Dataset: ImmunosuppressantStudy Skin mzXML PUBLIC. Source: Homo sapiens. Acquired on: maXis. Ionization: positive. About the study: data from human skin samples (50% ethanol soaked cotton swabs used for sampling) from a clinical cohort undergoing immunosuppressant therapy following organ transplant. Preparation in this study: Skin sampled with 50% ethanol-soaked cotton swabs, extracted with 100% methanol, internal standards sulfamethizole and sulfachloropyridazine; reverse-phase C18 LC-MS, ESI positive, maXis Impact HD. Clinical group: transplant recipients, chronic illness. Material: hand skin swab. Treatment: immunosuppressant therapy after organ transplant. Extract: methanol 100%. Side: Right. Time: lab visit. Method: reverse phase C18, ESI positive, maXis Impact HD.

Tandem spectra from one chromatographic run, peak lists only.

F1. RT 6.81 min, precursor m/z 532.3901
strong (>30%): 532.390
weak (<5%): 109.100 111.078 167.108 202.159 205.094 213.110 235.130 239.191 339.252 527.169 529.330 530.301 530.353

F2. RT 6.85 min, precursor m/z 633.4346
strong (>30%): 317.170 633.432
medium (5-30%): 119.084 125.095 139.122 161.136 184.073 299.825 319.187 335.179 339.248 443.348 630.403 631.415

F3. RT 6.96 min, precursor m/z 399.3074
strong (>30%): 311.293 399.307
medium (5-30%): 137.138 151.119 309.276 312.295
weak (<5%): 83.083 95.048 152.114 174.991 189.125 303.192 379.192 397.272

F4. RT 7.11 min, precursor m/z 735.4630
strong (>30%): 311.293 733.448 735.461
medium (5-30%): 125.097 165.162 221.136 227.128 228.129 312.295 530.357 547.357 717.454 719.452 732.434

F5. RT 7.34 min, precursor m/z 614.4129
strong (>30%): 89.059 133.086 177.112
medium (5-30%): 102.066 175.090 203.054 215.177 289.165 317.171 333.188 377.218 396.368 421.242 612.412

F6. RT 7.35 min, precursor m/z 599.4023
strong (>30%): 89.059 133.085 177.112
medium (5-30%): 102.067 117.091 134.089 221.137 243.117 283.174 333.187 377.214 419.223 421.241 471.323

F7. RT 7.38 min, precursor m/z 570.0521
strong (>30%): 89.060 133.086 177.112 333.188 377.212
medium (5-30%): 188.105 221.138 283.175 375.198 378.217 393.208 419.223 421.242 525.288

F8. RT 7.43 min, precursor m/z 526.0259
strong (>30%): 89.060 133.085 177.111 333.187 377.214 421.238
medium (5-30%): 178.113 221.138 283.176 289.160 419.224 437.234 463.249 485.346

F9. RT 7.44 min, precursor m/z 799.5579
strong (>30%): 89.059 133.086 177.111
medium (5-30%): 102.068 117.091 175.096 221.137 265.162 283.175 289.159 309.187 313.273 333.185 377.214

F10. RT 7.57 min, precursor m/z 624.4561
strong (>30%): 89.060 133.085 177.112 622.027
medium (5-30%): 87.043 102.069 117.091 221.138 283.174 333.188 377.214 421.244 463.254 540.010

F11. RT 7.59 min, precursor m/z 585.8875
strong (>30%): 584.380
medium (5-30%): 585.887
weak (<5%): 133.087 177.115 311.292 333.185 377.217 399.273 457.340 472.324 480.244 508.277 569.537 584.312

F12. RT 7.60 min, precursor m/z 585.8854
strong (>30%): 584.383
medium (5-30%): 133.087 177.112 311.292 377.213 585.888
weak (<5%): 97.102 113.058 134.095 195.102 209.120 283.174 333.189 583.343

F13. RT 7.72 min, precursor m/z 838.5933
strong (>30%): 838.594
weak (<5%): 133.086 178.116 834.644 835.542

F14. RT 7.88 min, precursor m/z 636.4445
strong (>30%): 89.061 133.085 177.111
medium (5-30%): 117.091 188.102 197.138 221.138 309.275 333.186 377.215 513.381 612.038 612.386 633.430

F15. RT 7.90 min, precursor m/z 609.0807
strong (>30%): 89.059 133.085 177.112 377.214
medium (5-30%): 87.044 117.090 144.076 221.137 265.164 283.175 333.190 419.225 421.240 569.313

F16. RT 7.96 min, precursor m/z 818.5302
strong (>30%): 818.530
weak (<5%): 89.060 133.085 144.077 166.090 177.112 188.103 210.116 221.137 333.189 377.215 421.240 816.049 816.551

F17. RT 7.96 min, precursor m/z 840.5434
strong (>30%): 840.541
medium (5-30%): 133.086 177.111
weak (<5%): 144.076 166.089 188.102 221.138 333.191 377.213 421.243 796.525 797.017 838.061 838.565

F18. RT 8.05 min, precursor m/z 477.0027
strong (>30%): 89.046 133.086 177.117 178.124 189.090 191.102 217.123 239.151 333.184 349.179 375.186 377.214 413.291 437.233

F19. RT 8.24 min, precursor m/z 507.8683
strong (>30%): 89.059 133.086 177.112
medium (5-30%): 102.067 131.069 221.137 283.176 333.189 377.213 419.227 421.242 437.236 481.261 482.266

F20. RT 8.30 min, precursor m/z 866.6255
strong (>30%): 866.625
weak (<5%): 133.086 320.259 477.354 862.669

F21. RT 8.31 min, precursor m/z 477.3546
strong (>30%): 477.354
medium (5-30%): 101.060 183.112 249.035 437.281
weak (<5%): 121.098 143.072 277.169 362.196 417.235 433.346 441.325

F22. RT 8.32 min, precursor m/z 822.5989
strong (>30%): 822.598
weak (<5%): 133.085

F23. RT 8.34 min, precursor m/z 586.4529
strong (>30%): 125.095 135.078 149.095 159.119 167.107 195.100 229.161 275.166 293.178 331.153 333.170 550.424 583.409 583.905

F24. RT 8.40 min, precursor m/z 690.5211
strong (>30%): 690.521
medium (5-30%): 227.130 687.444 688.474
weak (<5%): 91.066 109.100 189.110 228.127 313.277 347.227 361.237 397.218 416.234 505.354

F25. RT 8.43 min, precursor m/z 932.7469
strong (>30%): 932.747
weak (<5%): 533.380

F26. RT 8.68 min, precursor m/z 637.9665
strong (>30%): 115.111 117.094 173.152 175.135 183.101 209.078 311.222 411.360 427.300 429.284 634.452 634.938 635.445 636.455

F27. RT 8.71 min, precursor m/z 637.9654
strong (>30%): 99.082 115.112 173.155 211.094 231.195 283.266 325.223 411.362 429.281 634.437 635.457 636.453
medium (5-30%): 97.100 189.117

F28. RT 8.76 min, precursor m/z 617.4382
strong (>30%): 333.168 617.439
medium (5-30%): 331.150 334.171 615.423
weak (<5%): 85.065 163.067 316.155 317.175 332.154 335.180 361.196 361.238 362.208

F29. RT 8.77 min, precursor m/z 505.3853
strong (>30%): 505.385
weak (<5%): 107.083 121.105 130.127 177.129 197.091 205.080 209.078 215.116 221.163 267.117 301.155 367.281 503.373

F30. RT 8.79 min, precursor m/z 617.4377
strong (>30%): 617.437
medium (5-30%): 331.150 333.167 615.425
weak (<5%): 159.119 227.130 332.159 334.170 335.179 359.178 363.216 375.254 393.350 411.357

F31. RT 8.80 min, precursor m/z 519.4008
strong (>30%): 235.129 519.400
medium (5-30%): 149.130 191.107 197.074 234.114 235.231 236.127 237.141 261.145 273.123 329.164 461.265 517.376

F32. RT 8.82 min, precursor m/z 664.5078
strong (>30%): 115.109 173.153 661.467 662.467
medium (5-30%): 117.089 165.091 183.100 231.192 261.143 371.239 377.228 429.276 546.423 601.427

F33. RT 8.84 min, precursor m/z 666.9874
strong (>30%): 117.092 151.112 167.109 173.156 200.175 295.157 311.224 359.223 371.239 377.234 385.197 429.286 663.468 665.476

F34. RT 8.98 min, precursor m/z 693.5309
strong (>30%): 115.112 167.107 173.153 175.134 183.099 233.176 691.509
medium (5-30%): 117.090 149.095 153.094 231.196 377.232 405.230 485.345

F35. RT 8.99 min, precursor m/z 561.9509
strong (>30%): 261.146 275.162 277.139 303.192 559.422 559.518 560.416 560.427
medium (5-30%): 95.085 117.088 175.132 251.133 282.278 371.241

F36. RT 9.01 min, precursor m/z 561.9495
strong (>30%): 261.145 559.433
medium (5-30%): 141.087 161.133 262.148 275.161 277.143 282.282 305.168 373.248 505.342 559.386 559.512 560.435

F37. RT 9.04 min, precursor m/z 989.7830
strong (>30%): 989.783
weak (<5%): 113.136 207.096 253.286 312.332 333.172 369.372 370.372 677.447 985.686 986.689 986.846 987.685 987.758

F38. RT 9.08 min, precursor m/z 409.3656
strong (>30%): 79.055 81.069 93.069 95.088 109.064 117.072 135.114 145.100 147.119 149.137 163.149 177.161 189.130 409.363

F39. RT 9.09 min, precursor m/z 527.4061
strong (>30%): 243.135 527.410
medium (5-30%): 95.089 119.088 121.102 217.115 244.139 245.147 441.280 525.443
weak (<5%): 165.090 191.060 199.109 279.106

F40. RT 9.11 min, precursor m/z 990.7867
strong (>30%): 990.787
weak (<5%): 175.134 176.133 312.335 370.371 987.687 987.762 987.835 988.680 988.703 988.742

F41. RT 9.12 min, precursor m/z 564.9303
strong (>30%): 563.428 564.929
medium (5-30%): 389.251 505.340 563.379
weak (<5%): 105.069 282.283 299.307 309.324 310.310 315.206 373.257 427.417 429.279

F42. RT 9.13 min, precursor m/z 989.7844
strong (>30%): 989.784
weak (<5%): 117.092 155.178 253.287 255.293 311.328 312.336 369.369 370.376 985.831 986.828 987.688 987.756 987.841

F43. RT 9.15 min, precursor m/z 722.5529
strong (>30%): 117.091 173.153 175.132 719.510
medium (5-30%): 101.057 115.111 167.103 231.196 233.175 387.266 429.280 469.290 720.515 722.543

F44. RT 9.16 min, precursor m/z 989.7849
strong (>30%): 989.784
weak (<5%): 117.091 127.148 155.178 183.211 253.288 254.290 311.328 312.333 369.371 370.376 985.830 986.836 987.679

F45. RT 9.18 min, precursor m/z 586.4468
strong (>30%): 301.177 305.172
medium (5-30%): 145.101 147.118 149.101 167.106 209.115 277.141 302.181 329.209 330.211 331.184 333.203 586.446

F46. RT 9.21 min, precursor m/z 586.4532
strong (>30%): 301.177 305.173
medium (5-30%): 121.102 209.117 249.117 275.123 277.139 302.182 303.167 303.190 306.173 331.216 347.220 586.453

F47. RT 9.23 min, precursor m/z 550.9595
strong (>30%): 235.131 236.133 298.343 548.409 549.410
medium (5-30%): 125.098 177.113 299.351 319.229 349.046 371.237 373.079 411.367 487.317

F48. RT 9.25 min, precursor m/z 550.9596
strong (>30%): 83.087 99.116 113.132 117.092 139.042 176.139 193.125 235.130 236.133 487.333 525.423 549.309 549.401 549.438

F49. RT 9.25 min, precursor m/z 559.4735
strong (>30%): 85.101 111.119 117.092 177.113 233.111 253.285 261.145 273.163 331.216 371.240 429.284 431.295 447.298 505.335

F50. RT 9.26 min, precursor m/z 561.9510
strong (>30%): 97.101 117.090 193.120 261.147 277.175 369.372 371.240 429.283 431.295 447.292 487.321 505.336 559.377 559.514

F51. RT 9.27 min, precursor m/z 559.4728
strong (>30%): 85.100 117.091 193.121 233.112 233.177 235.134 261.146 291.194 369.369 429.285 431.297 487.326 505.336 557.438

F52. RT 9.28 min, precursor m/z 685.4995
strong (>30%): 401.229 685.496
medium (5-30%): 125.095 165.094 233.074 249.109 345.219 377.228 399.213 400.218 402.231 403.246 527.408 683.484

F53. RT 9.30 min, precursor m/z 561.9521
strong (>30%): 85.102 233.115 429.280 487.326 559.430 560.429
medium (5-30%): 175.134 234.118 261.149 263.162 311.332 505.336 506.336 553.450

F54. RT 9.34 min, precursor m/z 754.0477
strong (>30%): 115.110 173.154 175.133 227.199
medium (5-30%): 174.153 228.205 231.197 233.176 255.233 411.356 429.276 469.283 544.402 675.459

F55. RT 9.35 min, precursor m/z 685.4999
strong (>30%): 401.229 685.499
medium (5-30%): 121.104 153.091 249.110 375.213 399.213 402.232 403.235 429.260 683.485
weak (<5%): 163.111 347.141 429.084

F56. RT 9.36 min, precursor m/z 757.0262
strong (>30%): 757.029
medium (5-30%): 117.090 173.153 193.144 238.172 256.233 371.231 411.360 412.366 429.270 431.271 471.301 485.283 621.477

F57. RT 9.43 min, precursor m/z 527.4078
strong (>30%): 525.450
medium (5-30%): 113.056 215.104 217.114 274.187 365.205 524.822 527.411
weak (<5%): 177.089 198.116 203.097 315.193 417.273 524.430

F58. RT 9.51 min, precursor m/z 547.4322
strong (>30%): 263.162
medium (5-30%): 264.163 547.432
weak (<5%): 85.119 93.081 111.085 127.074 159.112 175.078 175.115 217.124 305.200 544.406 545.395

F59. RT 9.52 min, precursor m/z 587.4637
strong (>30%): 275.162
medium (5-30%): 261.143 276.162 333.204 474.313 475.315 585.472 587.461
weak (<5%): 289.173 301.185 334.208 362.180 418.248 419.247

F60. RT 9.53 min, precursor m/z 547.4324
strong (>30%): 263.161
medium (5-30%): 264.164 547.432
weak (<5%): 107.071 133.104 159.118 167.040 217.119 218.121 221.124 263.256 265.164 281.178 282.169

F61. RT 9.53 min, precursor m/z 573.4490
strong (>30%): 227.198 233.115 263.161 291.192 573.447
medium (5-30%): 182.084 234.116 251.124 261.145 262.143 264.166 265.169 289.173 292.201

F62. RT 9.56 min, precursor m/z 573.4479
strong (>30%): 227.199 233.117 263.161 291.193 573.448
medium (5-30%): 112.984 141.071 151.114 228.203 234.118 261.144 264.167 291.156 388.062

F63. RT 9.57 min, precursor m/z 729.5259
strong (>30%): 417.224 729.529
medium (5-30%): 318.173 401.228 403.245 415.215 418.228 443.247 445.255 449.285 471.376 473.274 726.534 727.517

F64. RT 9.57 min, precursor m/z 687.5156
strong (>30%): 377.233 403.246 685.500 687.517
medium (5-30%): 345.202 361.246 375.220 391.246 401.231 402.236 404.245 429.259 431.277 685.441

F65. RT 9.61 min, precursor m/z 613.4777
strong (>30%): 301.177 613.474
medium (5-30%): 123.041 151.111 302.178 305.171 327.193 329.209 331.228 333.202 345.217 347.221 359.252 411.359

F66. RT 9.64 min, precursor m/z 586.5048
strong (>30%): 583.490 584.493
weak (<5%): 123.114 136.092 151.110 193.122 233.111 261.144 301.186 303.185 471.384 583.347 583.388 586.501

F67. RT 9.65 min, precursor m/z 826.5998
strong (>30%): 255.232 256.237
medium (5-30%): 147.080 227.130 257.227 509.383 541.319 569.345 575.501 626.476 641.494 811.594 823.576 824.561

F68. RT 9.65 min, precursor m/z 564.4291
strong (>30%): 564.429
medium (5-30%): 561.451 562.322 562.451
weak (<5%): 109.102 164.084 310.309 313.219 333.202 379.173 389.253 413.960 505.333 562.366

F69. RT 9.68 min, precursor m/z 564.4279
strong (>30%): 564.426
medium (5-30%): 111.045 121.105 138.104 159.119 181.083 218.093 276.006 281.188 282.276 433.246 493.287 507.340 561.326

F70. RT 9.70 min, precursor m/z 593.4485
strong (>30%): 593.449
medium (5-30%): 183.094 310.313 563.374 591.392 591.458
weak (<5%): 109.106 117.092 141.094 193.191 273.174 331.212 448.298 505.336

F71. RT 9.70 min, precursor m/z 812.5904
strong (>30%): 115.112 173.154 214.155 217.156 231.199 233.172 272.698 345.201 429.287 485.348 501.285 529.313 531.364 810.596

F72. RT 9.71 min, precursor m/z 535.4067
strong (>30%): 535.406
medium (5-30%): 50.904 99.042 121.061 123.041 199.053 207.134 209.112 227.199 228.201 282.279 389.255 479.305 533.465

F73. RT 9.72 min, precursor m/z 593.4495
strong (>30%): 593.450
medium (5-30%): 591.458
weak (<5%): 123.114 139.076 151.147 239.143 240.143 255.299 292.198 389.256 447.289 525.447 563.376 591.409

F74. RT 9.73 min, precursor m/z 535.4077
strong (>30%): 535.407
medium (5-30%): 95.087 119.089 135.120 161.138 175.120 227.199 227.231 240.919 264.267 282.275 373.251 429.277 532.298

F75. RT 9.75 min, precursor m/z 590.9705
strong (>30%): 209.080 233.117 291.194 311.337 369.395 371.237 447.284 483.361 487.322 505.335 563.377 564.379 587.554 589.445

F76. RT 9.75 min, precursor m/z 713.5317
strong (>30%): 401.230 713.531
medium (5-30%): 402.234 403.241 711.525
weak (<5%): 133.100 139.073 147.116 151.110 399.208 427.288 429.259 431.277 432.284

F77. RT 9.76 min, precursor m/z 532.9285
strong (>30%): 87.041 97.076 177.115 189.053 227.198 251.271 255.234 289.118 331.212 343.188 399.289 489.429 505.332 506.338

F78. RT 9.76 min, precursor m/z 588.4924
strong (>30%): 85.102 135.120 193.126 233.117 283.267 291.187 371.244 373.257 429.283 431.293 487.327 563.372 567.452 586.453

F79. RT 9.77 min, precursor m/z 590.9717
strong (>30%): 97.101 233.115 277.177 429.285 525.418 563.378 589.437
medium (5-30%): 111.118 253.284 278.180 310.307 331.210 389.253 447.293

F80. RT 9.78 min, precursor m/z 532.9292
strong (>30%): 115.076 123.081 183.209 202.023 227.200 279.122 371.239 421.223 430.309 431.290 481.385 505.345 530.846 531.394

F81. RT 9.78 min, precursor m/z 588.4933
strong (>30%): 111.118 193.120 233.113 273.164 277.185 303.199 369.368 371.241 373.260 429.279 431.302 487.331 488.328 505.331

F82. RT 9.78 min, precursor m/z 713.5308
strong (>30%): 401.228 431.274 713.531
medium (5-30%): 313.164 375.215 400.217 402.228 403.243 427.244 427.277 428.238 429.262 431.372 711.516

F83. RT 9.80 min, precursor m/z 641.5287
strong (>30%): 639.513 641.531
medium (5-30%): 181.089 233.077 239.128 283.265 301.139 327.197 329.208 361.230 485.395 486.407
weak (<5%): 165.095 347.216

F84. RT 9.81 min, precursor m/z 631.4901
strong (>30%): 305.174 319.186 347.219 631.487
medium (5-30%): 255.230 283.261 293.168 317.171 320.193 345.240 348.220 349.224 629.470 629.510

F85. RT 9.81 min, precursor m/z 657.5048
strong (>30%): 317.172 657.505
medium (5-30%): 149.096 179.068 317.117 318.177 345.202 345.243 347.217 359.219 361.236 373.233 654.537 655.496

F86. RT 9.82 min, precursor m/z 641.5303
strong (>30%): 641.529
medium (5-30%): 639.512
weak (<5%): 189.021 283.259 327.194 329.206 330.217 331.161 343.220 347.219 357.236 359.217 387.253 639.383

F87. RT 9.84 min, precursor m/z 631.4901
strong (>30%): 347.219
medium (5-30%): 163.082 209.080 210.081 301.178 319.185 320.190 345.236 348.222 412.367 629.499 631.488
weak (<5%): 291.163 346.209

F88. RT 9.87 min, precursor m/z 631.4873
strong (>30%): 319.186 345.239 347.219 631.485
medium (5-30%): 156.941 209.075 293.167 317.168 320.191 345.190 348.169 348.217 407.195 629.502

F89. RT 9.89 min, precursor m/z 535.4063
strong (>30%): 535.407
medium (5-30%): 505.330
weak (<5%): 155.182 215.120 273.166 283.306 297.133 311.330 429.282 431.290 487.331 506.342 507.337 533.372

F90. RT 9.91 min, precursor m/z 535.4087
strong (>30%): 535.409
weak (<5%): 97.100 282.278 313.199 331.204 371.239 389.253 429.290 431.294 432.294 447.293 487.325 505.329 533.372

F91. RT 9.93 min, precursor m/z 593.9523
strong (>30%): 593.952
weak (<5%): 85.102 117.090 273.168 311.330 369.373 371.243 373.255 431.299 447.293 563.380 564.378

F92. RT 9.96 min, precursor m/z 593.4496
strong (>30%): 593.450
weak (<5%): 111.116 117.094 184.885 331.206 369.368 373.256 429.283 447.290 487.322 563.375 564.368 566.482 583.831
